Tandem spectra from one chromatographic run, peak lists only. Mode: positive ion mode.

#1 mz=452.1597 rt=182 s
83.0490   71 / 129.1294   42 / 143.1290   45 / 143.1411   62 / 145.0435   43 / 185.0757   100 / 185.1205   48 / 197.0744   40 / 205.0430   56 / 209.0812   44 / 215.0571   52 / 225.1065   67 / 227.0925   82 / 234.0747   40 / 244.1720   58 / 247.0986   50 / 249.1084   71 / 250.1381   89 / 266.1468   63 / 267.1243   49 / 267.1765   40 / 271.0756   81 / 289.0807   42 / 291.1046   50 / 295.0392   52 / 295.1083   45 / 295.2067   54 / 300.1208   55 / 307.1174   58 / 317.0525   51 / 317.0809   43 / 319.1537   53 / 327.1270   41 / 345.0781   44 / 365.1360   42 / 449.1805   45

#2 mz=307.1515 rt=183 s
121.0500   1 / 125.0627   2 / 141.0923   1 / 149.0551   1 / 155.0739   1 / 165.0720   2 / 173.0743   1 / 179.0366   1 / 180.9859   1 / 181.0476   1 / 191.1507   1 / 193.0380   1 / 193.1051   1 / 203.0893   2 / 209.1542   1 / 211.0734   2 / 211.1377   1 / 221.0977   2 / 223.0940   1 / 233.1142   1 / 247.1648   1 / 251.2070   1 / 261.1901   1 / 263.0649   2 / 263.0957   1 / 263.1436   1 / 269.2203   1 / 271.0998   2 / 271.1454   1 / 273.1695   2 / 289.1400   3 / 291.1331   2 / 297.1045   1 / 305.1299   5 / 305.1680   2 / 307.1528   100

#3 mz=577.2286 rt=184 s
151.0392   7 / 167.0733   7 / 185.1207   7 / 205.1265   10 / 209.0985   8 / 221.1212   8 / 225.0495   7 / 228.1722   7 / 233.0739   11 / 247.0937   13 / 262.1223   10 / 263.1186   11 / 265.1416   73 / 267.1174   7 / 267.1605   20 / 275.0890   9 / 281.1826   8 / 291.1131   25 / 291.1574   7 / 295.1737   10 / 297.1077   7 / 301.1032   9 / 307.1533   22 / 313.0889   8 / 319.0955   8 / 322.1420   7 / 323.1370   8 / 335.1712   13 / 337.0982   100 / 338.1092   35 / 339.1105   18 / 365.0806   12 / 365.1416   43 / 366.1178   8 / 366.1432   10 / 575.1863   24

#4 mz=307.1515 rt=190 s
97.0267   2 / 99.0149   2 / 105.0187   3 / 119.0786   2 / 137.0249   2 / 149.1012   2 / 161.1296   3 / 169.0493   3 / 169.0778   2 / 173.1418   3 / 187.1199   2 / 196.9797   2 / 211.1315   2 / 213.0991   2 / 225.1506   1 / 227.1025   2 / 227.1326   2 / 230.9755   1 / 237.0051   2 / 239.1402   2 / 245.1465   1 / 262.0181   1 / 262.1483   1 / 265.1502   2 / 265.9909   2 / 271.0739   2 / 271.1841   1 / 283.0781   2 / 287.1207   2 / 289.1089   2 / 289.1382   5 / 290.1053   2 / 291.1934   3 / 296.0499   3 / 305.1809   2 / 307.1509   100

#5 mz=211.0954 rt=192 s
95.0795   7 / 98.9875   5 / 105.0313   22 / 119.0800   5 / 121.0686   5 / 123.0575   8 / 131.0745   6 / 139.1048   4 / 149.0593   55 / 150.0550   4 / 153.0936   7 / 174.1139   6 / 178.0673   7 / 179.0674   9 / 189.0784   10 / 192.0572   7 / 193.0897   9 / 193.1250   6 / 193.1517   5 / 196.9924   6 / 211.0938   100

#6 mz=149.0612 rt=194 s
105.0344   21 / 149.0596   100

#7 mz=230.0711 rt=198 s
100.9958   4 / 105.0328   100 / 106.0345   20 / 144.9922   7 / 145.0235   9 / 149.0610   21 / 150.0614   24 / 151.0480   7 / 151.0679   5 / 160.9910   33 / 179.0034   35 / 193.1193   6 / 197.0119   40 / 202.0124   5 / 207.0464   8 / 207.0611   9 / 211.1271   9 / 212.1005   31 / 212.1337   8 / 213.0699   6 / 215.0197   26 / 216.0255   15

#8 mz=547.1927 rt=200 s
233.0804   16 / 335.1683   4 / 337.1050   100 / 338.1084   14

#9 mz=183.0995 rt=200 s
108.0830   10 / 109.0986   5 / 123.0739   10 / 123.1192   9 / 137.1357   6 / 141.9547   9 / 164.1204   8 / 165.0427   7 / 165.1168   9 / 174.9911   3 / 183.0988   100

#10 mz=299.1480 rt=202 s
133.0678   12 / 157.0828   17 / 169.1059   14 / 171.9945   15 / 178.0938   13 / 185.0861   12 / 195.0430   17 / 196.0898   14 / 199.0757   15 / 210.0714   12 / 211.0618   14 / 211.0804   13 / 221.1402   14 / 223.0972   19 / 226.0611   15 / 233.0711   21 / 237.1053   16 / 239.0322   18 / 241.0873   18 / 241.1374   15 / 247.0441   12 / 247.0880   46 / 255.0686   13 / 255.0939   17 / 257.2382   20 / 258.2477   14 / 265.1722   20 / 275.2587   16 / 279.1423   23 / 279.2031   19 / 280.1516   34 / 281.1618   22 / 281.2525   12 / 297.1275   21 / 297.1544   29 / 299.1478   100

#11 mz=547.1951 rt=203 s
233.0786   16 / 335.1870   7 / 337.1063   100 / 338.1068   19

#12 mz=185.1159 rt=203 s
135.0772   10 / 149.1293   6 / 151.0571   6 / 161.0889   8 / 163.1057   17 / 167.1051   7 / 167.1602   11 / 179.1171   10 / 181.1290   7 / 185.1146   100

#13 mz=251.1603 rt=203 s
95.0844   46 / 109.0438   33 / 128.0789   43 / 129.0464   10 / 130.9974   27 / 137.0446   42 / 138.0672   36 / 139.1193   50 / 155.0890   25 / 160.0593   48 / 168.1206   47 / 173.0983   51 / 177.0561   25 / 177.0938   33 / 177.9894   16 / 189.1218   42 / 192.2241   21 / 193.1485   45 / 199.0768   32 / 205.0795   28 / 209.0889   37 / 216.0406   22 / 234.1548   45 / 249.1436   100

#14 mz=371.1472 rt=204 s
100.0825   22 / 153.0515   24 / 157.0746   25 / 167.0668   100 / 168.0739   26 / 175.0701   56 / 178.0827   28 / 178.9416   27 / 179.0817   23 / 181.1079   22 / 185.0960   23 / 187.0733   25 / 189.0708   27 / 191.0248   27 / 199.0635   28 / 202.0543   23 / 202.1154   22 / 209.0509   35 / 210.0758   26 / 211.1332   22 / 235.0649   25 / 247.1414   39 / 269.1450   28 / 271.1481   24 / 289.0900   23 / 295.0429   23 / 309.0963   36 / 321.1194   24 / 323.0970   29 / 334.1836   27 / 336.2206   25 / 341.1533   31 / 351.2183   28 / 369.1628   37 / 369.2239   79 / 369.2968   40

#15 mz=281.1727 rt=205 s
81.0730   30 / 95.0830   36 / 97.1053   23 / 100.9749   22 / 123.0471   47 / 133.0424   27 / 141.0385   49 / 159.0812   29 / 160.9937   22 / 169.0119   20 / 169.1045   40 / 169.1267   20 / 179.0812   44 / 191.1677   30 / 192.1140   24 / 195.0875   23 / 199.0806   27 / 203.1613   25 / 211.0769   100 / 211.1136   33 / 212.0814   58 / 213.0880   30 / 215.0222   30 / 215.1095   30 / 221.1063   26 / 223.2067   30 / 225.0848   42 / 226.0918   43 / 233.1349   21 / 237.0583   31 / 245.1524   29 / 261.1837   36 / 263.1580   47 / 265.1482   77 / 265.2440   26 / 279.1480   28

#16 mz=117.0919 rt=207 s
87.0501   9 / 89.0385   6 / 89.0610   12 / 117.0880   100

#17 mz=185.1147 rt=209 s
116.9756   66 / 121.9538   61 / 127.0789   88 / 139.0895   41 / 163.1154   75 / 167.0790   69 / 167.1091   100 / 181.1322   89 / 183.0704   54

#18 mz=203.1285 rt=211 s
95.0584   4 / 95.0871   9 / 97.0611   4 / 107.0815   7 / 121.1057   8 / 121.1530   2 / 132.9597   4 / 139.1053   9 / 185.1282   11 / 187.1007   3 / 203.1309   100

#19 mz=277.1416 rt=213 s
124.0892   11 / 143.1107   16 / 144.9869   12 / 151.0791   33 / 175.0670   10 / 181.1175   16 / 184.9892   13 / 190.0752   20 / 195.1111   17 / 199.0751   15 / 217.0702   4 / 217.1267   16 / 225.0939   14 / 227.0565   17 / 229.0588   22 / 229.1992   4 / 235.1315   20 / 237.0846   15 / 239.0074   13 / 242.1305   15 / 254.0775   11 / 258.1051   21 / 259.0421   16 / 259.0734   14 / 259.1613   13 / 260.1531   16 / 261.1264   24 / 269.1143   19 / 275.1015   12 / 277.1403   100

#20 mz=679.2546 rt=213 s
335.1701   5 / 335.1861   7 / 337.0224   6 / 337.1079   47 / 337.1836   5 / 338.1087   17 / 363.1360   6 / 363.1757   5 / 365.1360   100 / 365.2106   6 / 366.1399   20 / 367.1461   6 / 367.2144   5

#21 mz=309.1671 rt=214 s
85.0679   5 / 95.0885   4 / 99.0791   3 / 106.0405   4 / 107.0823   7 / 143.1062   3 / 149.0612   3 / 149.1037   5 / 161.0594   3 / 162.0208   6 / 171.1235   4 / 175.1432   5 / 177.1344   4 / 181.1101   4 / 183.1101   6 / 187.0961   3 / 187.1147   3 / 205.0824   3 / 223.1228   5 / 227.1558   3 / 231.1099   3 / 249.1174   5 / 249.1731   5 / 259.0893   3 / 263.1999   3 / 265.1774   4 / 273.1018   4 / 273.1426   6 / 275.1699   5 / 275.1955   10 / 291.1516   9 / 293.1669   6 / 307.1487   4 / 307.1927   5 / 307.2374   3 / 309.1682   100

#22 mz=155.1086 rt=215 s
91.0540   28 / 95.0524   18 / 95.0853   38 / 109.1009   50 / 110.1001   24 / 113.0584   17 / 119.0539   17 / 119.0902   47 / 131.9837   12 / 137.0682   20 / 137.0930   36 / 155.1066   100

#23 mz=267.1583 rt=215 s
105.0248   3 / 109.0284   4 / 109.1068   5 / 121.1074   5 / 123.0405   5 / 148.0836   4 / 149.0532   4 / 156.0867   5 / 165.1118   2 / 169.0375   4 / 169.0628   5 / 170.0621   3 / 173.0973   3 / 182.0895   4 / 189.1026   6 / 191.1072   5 / 203.0827   3 / 206.0842   4 / 207.0780   4 / 209.1132   5 / 210.0931   4 / 226.1125   4 / 229.0721   3 / 233.1257   3 / 233.1531   3 / 239.1276   5 / 241.0327   2 / 243.0266   4 / 247.0731   3 / 248.1755   5 / 249.0085   3 / 249.1050   6 / 249.1443   12 / 250.1434   3 / 251.0579   3 / 267.1547   100

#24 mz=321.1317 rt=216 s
85.0649   16 / 105.0649   11 / 122.1170   14 / 124.0461   10 / 150.9836   14 / 175.0712   13 / 182.1051   10 / 193.1445   14 / 205.0820   15 / 207.0727   13 / 209.0812   10 / 209.1295   15 / 221.0802   28 / 223.1747   15 / 231.1606   10 / 237.0188   13 / 245.1525   13 / 261.1003   11 / 269.0171   9 / 273.2339   6 / 277.1475   13 / 281.0973   17 / 285.1667   6 / 286.6991   7 / 287.7120   7 / 289.1019   6 / 301.1101   11 / 302.2093   7 / 303.0865   20 / 303.1591   13 / 305.2136   10 / 307.1180   12 / 319.0812   11 / 319.1564   12 / 319.2177   18 / 321.1308   100

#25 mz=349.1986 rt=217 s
99.0422   4 / 114.0991   4 / 117.0739   3 / 163.0771   5 / 165.0970   5 / 181.0555   3 / 183.1063   4 / 185.1327   4 / 185.1614   3 / 189.0592   4 / 193.0330   4 / 205.1168   4 / 207.1348   6 / 211.1481   4 / 220.1424   3 / 226.1279   3 / 234.1681   3 / 235.0518   3 / 238.1353   3 / 243.0623   3 / 249.0445   4 / 249.1465   3 / 251.1307   6 / 251.1564   4 / 257.1580   4 / 264.0974   4 / 265.1920   4 / 267.1555   3 / 275.1910   5 / 277.0923   5 / 293.1584   3 / 304.0925   4 / 331.1924   4 / 347.1443   6 / 347.1907   17 / 349.1949   100

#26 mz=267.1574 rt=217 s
95.0859   7 / 99.0396   4 / 101.0477   7 / 106.0763   6 / 123.0355   5 / 123.0772   5 / 143.0610   7 / 149.0660   6 / 151.0551   8 / 167.1046   7 / 168.0778   6 / 171.0689   6 / 173.0846   5 / 175.0759   6 / 177.1610   4 / 185.0442   4 / 185.0592   4 / 185.1201   5 / 185.1414   6 / 201.9935   8 / 207.1244   5 / 231.1430   6 / 244.0247   2 / 249.1066   5 / 249.1477   7 / 250.1166   4 / 251.1349   2 / 251.2071   5 / 265.1403   5 / 267.1538   100

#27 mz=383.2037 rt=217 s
93.0692   15 / 101.0572   14 / 111.1202   15 / 123.0183   17 / 123.0357   34 / 142.8562   15 / 155.1098   35 / 158.0727   17 / 160.9978   17 / 163.1094   23 / 174.9860   16 / 177.1189   14 / 181.0467   22 / 183.0905   37 / 187.0699   16 / 191.1224   15 / 197.1095   18 / 200.1393   23 / 201.1098   19 / 207.1055   25 / 214.1129   22 / 225.0960   20 / 233.0896   33 / 241.1082   15 / 247.1020   20 / 267.0569   16 / 270.1860   14 / 286.0999   24 / 307.1571   16 / 310.1623   20 / 319.1259   16 / 325.2122   15 / 363.1840   23 / 365.2223   20 / 381.2216   100 / 383.2030   92

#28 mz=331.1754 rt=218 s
95.0809   9 / 97.1046   6 / 105.0240   6 / 107.0883   7 / 109.0310   11 / 125.0961   8 / 143.1110   5 / 149.0582   100 / 150.0578   6 / 154.0784   8 / 161.0880   7 / 165.0782   11 / 165.1261   10 / 167.0553   6 / 171.1211   8 / 173.0741   7 / 189.0585   11 / 191.1434   6 / 191.1677   10 / 192.0571   6 / 195.1315   6 / 213.1134   7 / 268.1041   6 / 270.1618   7 / 276.1168   9 / 277.1441   6 / 278.2038   6 / 285.0746   12 / 293.1974   6 / 295.0663   5 / 295.1126   7 / 313.1223   12 / 313.1697   11 / 315.1298   8 / 329.1388   6 / 329.2380   7

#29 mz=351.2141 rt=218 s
99.0462   5 / 109.0991   3 / 127.0816   3 / 135.0729   5 / 139.0687   3 / 153.0871   3 / 167.1093   3 / 183.1108   4 / 185.9750   4 / 187.1171   4 / 188.0672   2 / 190.0804   3 / 195.1069   5 / 198.1059   3 / 208.0604   4 / 211.1063   6 / 211.1356   3 / 221.1179   4 / 236.1897   3 / 245.0096   5 / 246.0258   3 / 249.1091   5 / 261.1719   3 / 263.0023   3 / 268.2590   3 / 283.0900   3 / 286.0880   3 / 289.1448   3 / 293.1815   3 / 307.1881   2 / 333.1530   3 / 333.1898   6 / 333.2220   3 / 349.1139   7 / 349.1920   37 / 351.2093   100

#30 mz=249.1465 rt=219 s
190.1497   1 / 195.1212   5 / 207.1446   4 / 215.0264   5 / 216.0233   2 / 221.1107   6 / 247.2804   4 / 249.1447   100

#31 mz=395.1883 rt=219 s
105.0280   26 / 109.0645   33 / 129.0458   34 / 143.0746   26 / 163.0771   35 / 185.1130   29 / 189.1253   29 / 197.0640   29 / 223.1163   26 / 231.1087   29 / 233.0707   34 / 233.0962   43 / 235.0834   26 / 235.1001   26 / 239.0911   28 / 239.1254   36 / 239.1680   28 / 249.0873   43 / 277.0677   26 / 278.0830   37 / 279.1195   36 / 284.9911   31 / 290.1225   31 / 291.2049   38 / 305.1524   28 / 307.1011   38 / 333.1587   32 / 339.1620   28 / 343.1992   26 / 347.1530   71 / 347.1747   67 / 348.1732   33 / 377.1202   62 / 377.1948   70 / 393.1774   51 / 393.2186   100

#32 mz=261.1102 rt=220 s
108.0879   10 / 161.0742   8 / 177.1210   7 / 189.1082   7 / 193.0503   6 / 199.1250   6 / 209.1436   6 / 213.9664   8 / 215.0999   9 / 217.1628   6 / 218.1468   5 / 221.0830   8 / 223.1382   6 / 225.1347   4 / 227.1559   8 / 237.0660   7 / 243.1056   4 / 245.1942   5 / 259.0930   13 / 261.1064   100

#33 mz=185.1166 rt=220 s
105.0694   11 / 127.0654   10 / 139.1233   10 / 145.0578   10 / 145.1033   14 / 163.0850   11 / 163.1136   33 / 167.0961   10 / 167.1428   15 / 168.1433   5 / 169.1180   10 / 185.1141   100

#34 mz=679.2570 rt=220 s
157.1051   5 / 177.1009   5 / 307.1389   5 / 335.1750   4 / 337.1073   53 / 337.1870   4 / 338.0999   10 / 351.1718   7 / 365.1342   100 / 365.1933   9 / 366.1413   26 / 367.0905   4 / 367.1697   7 / 398.0931   4 / 433.1756   4 / 462.2709   4

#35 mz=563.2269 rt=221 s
249.1113   16 / 249.1522   9 / 335.1462   5 / 335.1844   8 / 337.0537   11 / 337.1028   100 / 337.2037   6 / 338.1086   19 / 365.1367   7

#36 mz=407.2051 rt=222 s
97.0942   7 / 107.0468   5 / 123.0389   7 / 155.0619   5 / 163.1177   6 / 167.0519   7 / 183.0872   6 / 191.1045   7 / 193.0673   5 / 193.0906   8 / 199.1010   5 / 233.0803   6 / 246.1375   5 / 249.0602   6 / 251.0450   6 / 251.1237   40 / 252.1248   11 / 258.0469   8 / 265.1394   7 / 281.1065   5 / 293.1092   7 / 294.1428   5 / 324.1779   5 / 325.0795   6 / 345.1852   9 / 347.2390   7 / 355.2179   6 / 361.1568   6 / 373.1292   5 / 389.1905   9 / 391.2185   6 / 391.2596   5 / 392.1461   5 / 405.1787   18 / 405.2289   20 / 407.2044   100

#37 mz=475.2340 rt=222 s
127.0804   19 / 145.0518   17 / 161.0641   21 / 173.0976   19 / 176.0656   22 / 177.0626   22 / 181.0461   21 / 187.1114   18 / 205.0908   22 / 209.1553   31 / 233.0885   65 / 234.0801   19 / 245.1415   37 / 247.0841   29 / 249.0778   25 / 249.1080   100 / 249.1414   22 / 254.0628   22 / 257.0690   17 / 263.0749   22 / 263.0905   18 / 263.1187   38 / 265.1454   84 / 266.1566   17 / 267.1163   18 / 267.1578   42 / 274.0708   20 / 301.0945   28 / 370.1441   18 / 419.2355   24 / 427.1147   19 / 441.2906   32 / 457.2470   23 / 459.2337   27 / 473.1340   25 / 473.2339   23

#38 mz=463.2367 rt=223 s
89.0607   22 / 107.0463   63 / 131.0506   43 / 133.0697   21 / 133.0870   18 / 173.0591   20 / 187.1251   18 / 189.1074   49 / 199.0986   20 / 213.1205   26 / 221.1456   18 / 249.1057   18 / 265.1272   17 / 283.1667   87 / 284.1172   18 / 285.1343   19 / 285.1654   20 / 307.1140   29 / 307.1664   100 / 308.1709   48 / 331.1805   18 / 349.1843   46 / 351.1883   20 / 359.1982   19 / 373.1464   29 / 373.1774   28 / 373.2062   23 / 409.1288   26 / 409.1948   46 / 410.2118   21 / 425.1278   21 / 435.1733   17 / 445.1963   18 / 448.2495   20 / 461.2454   39 / 463.2304   58

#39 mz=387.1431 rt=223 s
95.0855   24 / 117.0731   26 / 150.0697   24 / 165.0513   27 / 167.0680   23 / 168.0790   26 / 173.1014   28 / 183.1046   51 / 209.1489   26 / 215.0745   54 / 217.0865   100 / 227.1286   27 / 231.0875   27 / 233.0803   28 / 234.0549   24 / 246.0806   30 / 258.0685   23 / 266.0609   25 / 271.0982   24 / 275.0632   25 / 279.1129   25 / 308.1095   24 / 319.1046   24 / 327.1904   30 / 337.1014   62 / 351.1165   67 / 357.1249   50 / 359.1294   38 / 369.1262   68 / 369.1847   28 / 370.1282   24 / 371.1488   29 / 376.1582   25 / 385.1331   43 / 385.2033   79 / 387.1489   59

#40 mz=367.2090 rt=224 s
195.0997   100 / 196.1027   10 / 365.1368   23 / 365.1877   9 / 367.2113   12

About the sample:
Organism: Homo sapiens
Instrument: maXis
This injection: extract: 80% methanol; material: skin swab; clinical group: deceased; method: reverse phase C18, positive ESI, maXis II; treatment: decomposition of donor body outdoors
Title: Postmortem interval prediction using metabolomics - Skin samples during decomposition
